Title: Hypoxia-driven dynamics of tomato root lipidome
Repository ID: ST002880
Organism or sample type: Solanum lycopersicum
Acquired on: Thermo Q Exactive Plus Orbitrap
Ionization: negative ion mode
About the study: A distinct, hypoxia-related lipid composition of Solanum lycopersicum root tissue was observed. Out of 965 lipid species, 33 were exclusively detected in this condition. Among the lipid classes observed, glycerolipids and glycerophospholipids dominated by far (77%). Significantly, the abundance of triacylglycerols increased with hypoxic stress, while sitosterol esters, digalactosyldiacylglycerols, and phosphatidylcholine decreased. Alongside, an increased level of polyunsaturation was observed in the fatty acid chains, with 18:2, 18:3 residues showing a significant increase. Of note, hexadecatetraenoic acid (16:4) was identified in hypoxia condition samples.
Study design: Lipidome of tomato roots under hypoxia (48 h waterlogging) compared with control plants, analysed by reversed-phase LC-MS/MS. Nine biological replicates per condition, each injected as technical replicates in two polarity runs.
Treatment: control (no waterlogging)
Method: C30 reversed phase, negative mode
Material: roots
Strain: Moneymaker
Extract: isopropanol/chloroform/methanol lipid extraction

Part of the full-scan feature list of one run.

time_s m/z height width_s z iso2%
665 131.9144 2.2e5 56 - -
665 118.9351 1.6e5 56 - -
665 112.9803 1.3e5 22 - -
665 115.9155 1.3e5 16 - -
665 115.8795 1.3e5 18 - -
665 696.4609 1.1e5 16 1 -
665 134.9264 8.2e4 55 - -
665 158.9104 7.7e4 13 - -
665 115.9405 7.0e4 54 - -
665 144.8664 6.6e4 11 - -
666 684.4611 4.3e5 14 1 12
666 744.5269 2.6e5 14 1 -
666 112.9458 1.5e5 14 - -
666 456.2187 7.9e4 10 - -
666 144.9282 7.5e4 14 - -
666 116.9312 7.2e4 55 - -
668 526.4475 1.6e5 13 1 -
668 112.9884 1.5e5 19 - -
668 594.4351 1.1e5 8 1 -
668 158.9814 1.0e5 14 - -
668 164.8945 8.9e4 21 - -
668 640.4251 6.6e4 13 - -
668 623.4527 5.9e4 11 - -
668 146.9301 5.1e4 14 - -
670 920.5952 4.5e5 14 1 18
670 841.5135 3.2e5 15 1 18
670 794.4967 2.1e5 8 1 -
670 652.4562 1.8e5 13 1 -
670 112.9810 1.6e5 6 - -
670 159.0405 6.4e4 19 - -
670 842.5552 6.3e4 12 1 -
671 551.1987 1.2e5 11 1 -
671 792.5189 5.5e4 13 - -
673 776.5533 3.0e5 12 1 13
673 819.5023 2.8e5 8 1 -
674 878.2158 1.0e5 8 - -
676 828.5567 1.1e5 15 - -
676 127.0387 8.9e4 14 - -
679 710.4766 1.8e5 19 1 13
680 892.5311 5.5e4 14 - -
680 974.4742 5.5e4 17 1 -
680 714.5085 5.4e4 11 - -
681 764.5233 1.0e5 14 - -
681 972.4760 5.3e4 16 - -
681 823.7806 5.2e4 12 - -
683 973.4737 9.6e4 15 - -
683 814.5157 6.7e4 13 1 -
684 888.5169 1.7e5 13 - -
684 877.2158 1.7e5 6 1 67
686 836.5164 5.8e4 6 1 -
688 933.5036 3.6e5 7 1 25
688 887.5136 3.1e5 14 - -
688 889.5206 6.3e4 13 - -
688 623.4530 5.4e4 6 - -
689 575.4349 5.6e4 9 - -
692 117.9177 3.4e5 6 - -
692 112.9449 1.6e5 13 - -
692 789.5149 1.3e5 7 1 -
692 127.0387 9.7e4 6 - -
692 115.9148 6.9e4 11 - -
692 799.5321 5.3e4 8 - -
693 133.9223 4.8e5 11 1 -
693 145.0494 3.4e5 22 - -
693 112.9806 1.4e5 26 - -
693 158.9687 7.2e4 11 - -
693 770.4975 6.9e4 8 1 -
693 112.9975 6.8e4 8 - -
693 180.9725 6.8e4 16 - -
695 100.9245 2.7e5 12 - -
695 200.8581 2.6e5 11 - -
695 341.8573 1.1e5 11 - -
695 740.5244 8.5e4 14 - -
695 160.9344 8.3e4 18 - -
695 908.4386 7.4e4 8 - -
696 146.9223 3.0e5 81 - -
696 782.4978 2.3e5 10 1 -
696 130.9277 2.2e5 15 - -
696 226.9780 1.3e5 11 - -
696 342.8549 1.3e5 11 - -
696 739.4558 1.2e5 12 1 -
696 199.8503 1.2e5 11 - -
696 765.4718 1.1e5 6 1 -
696 259.9005 1.0e5 11 - -
696 303.8984 9.2e4 11 - -
696 213.9102 9.1e4 13 - -
696 201.8583 6.8e4 10 - -
696 407.1684 6.3e4 13 - -
696 161.8929 6.2e4 13 - -
696 167.0703 6.1e4 66 - -
696 655.4344 5.7e4 15 1 -
696 754.5017 5.6e4 10 - -
696 256.9062 5.2e4 11 - -
698 117.9177 3.7e5 8 - -
698 812.5449 3.4e5 15 1 13
698 791.5311 2.0e5 16 1 -
698 112.9883 1.4e5 21 - -
698 597.1882 1.4e5 10 1 -
698 112.9458 1.3e5 20 - -
698 173.9252 1.2e5 20 - -
698 644.1805 1.0e5 11 - -
698 437.2057 9.8e4 11 1 -
698 115.8795 8.7e4 11 - -
698 158.9813 8.6e4 19 - -
698 551.1985 8.2e4 8 1 -
698 111.0074 8.1e4 59 - -
698 764.5239 7.4e4 13 - -
698 101.9399 7.1e4 17 - -
698 115.9405 5.7e4 13 - -
698 210.9158 5.6e4 16 - -
698 583.1361 5.6e4 8 - -
698 150.9899 5.2e4 14 - -
700 819.5002 3.8e5 8 1 -
700 765.5160 1.4e5 11 1 -
700 643.1785 1.4e5 14 - -
700 127.0387 1.2e5 53 - -
700 115.9604 7.8e4 15 - -
700 159.0404 6.5e4 14 - -
701 383.2592 2.7e5 52 1 -
701 884.4219 8.2e4 15 - -
701 714.5084 5.8e4 16 1 -
703 885.4213 1.3e5 16 - -
703 561.4191 6.8e4 16 1 -
705 146.9224 2.6e5 9 - -
705 836.4172 1.4e5 15 1 -
705 371.2239 8.1e4 70 - -
706 369.3373 2.1e5 13 1 -
707 112.9976 6.6e4 11 - -
711 146.9223 2.7e5 7 - -
711 735.8408 6.0e4 11 1 -
712 886.4228 7.8e4 16 - -
713 731.4875 2.4e5 16 1 13
714 829.5135 1.5e5 12 1 -
716 843.4119 1.4e5 15 1 -
716 728.4870 7.4e4 15 1 -
717 740.4869 5.3e5 11 1 14
717 866.4281 7.1e4 13 1 -
717 115.9609 6.2e4 9 - -
719 136.8904 2.0e5 52 - -
719 158.9812 1.1e5 34 - -
721 146.9220 2.9e5 8 - -
721 115.9149 8.8e4 31 - -
721 791.5698 5.2e4 14 - -
722 858.4675 2.9e5 16 - -
722 130.9277 2.3e5 24 - -
722 159.0399 9.4e4 27 - -
724 754.5029 2.6e5 15 1 -
725 115.9149 8.8e4 10 - -
725 159.0383 7.2e4 42 - -
727 748.5138 4.4e5 16 1 31
727 859.4702 1.8e5 16 1 26
727 812.4606 1.3e5 6 - -
727 815.4604 1.2e5 14 1 -
727 158.9085 9.3e4 35 - -
727 830.4730 7.1e4 14 - -
727 642.4776 6.7e4 6 1 -
727 848.4391 6.4e4 13 1 55
727 158.9799 6.2e4 30 - -
727 757.8595 5.4e4 16 - -
729 117.9177 4.2e5 29 - -
729 870.5254 1.7e5 16 1 -
729 777.5388 5.7e4 18 - -
729 997.6100 5.5e4 14 - -
730 112.9803 1.2e5 33 - -
730 158.9106 8.3e4 39 - -
730 135.8935 7.2e4 56 - -
730 483.1953 7.1e4 21 1 -
730 112.9973 6.9e4 10 - -
730 783.5988 5.6e4 10 - -
732 101.9323 5.4e5 34 - -
732 597.1886 1.7e5 21 1 -
732 144.9586 6.5e4 32 - -
732 115.9405 6.5e4 32 - -
732 807.5029 5.3e4 11 - -
733 724.4924 5.2e5 11 1 10
733 142.9278 5.1e5 34 - -
733 102.9305 1.6e5 32 - -
733 437.2056 1.5e5 18 1 -
733 643.1787 1.4e5 21 1 -
733 115.9236 1.2e5 34 - -
733 583.1361 1.2e5 18 1 -
733 551.1984 1.2e5 19 - -
733 115.8794 1.0e5 24 - -
733 115.9605 9.7e4 21 - -
733 407.1686 7.8e4 19 1 -
733 190.9204 6.5e4 24 - -
733 116.8867 5.8e4 23 - -
733 144.9799 5.2e4 19 - -
733 144.8667 5.1e4 26 - -
735 162.8923 1.5e5 21 - -
735 795.5280 1.4e5 11 - -
735 173.9253 1.2e5 37 - -
735 217.8534 1.1e5 65 - -
735 206.9721 1.1e5 19 - -
735 115.9226 8.5e4 34 - -
735 194.9292 7.8e4 67 - -
735 144.8652 6.3e4 35 - -
737 100.9245 4.0e5 35 - -
737 145.0494 3.8e5 72 - -
737 342.8550 2.0e5 16 - -
737 134.9205 1.8e5 34 - -
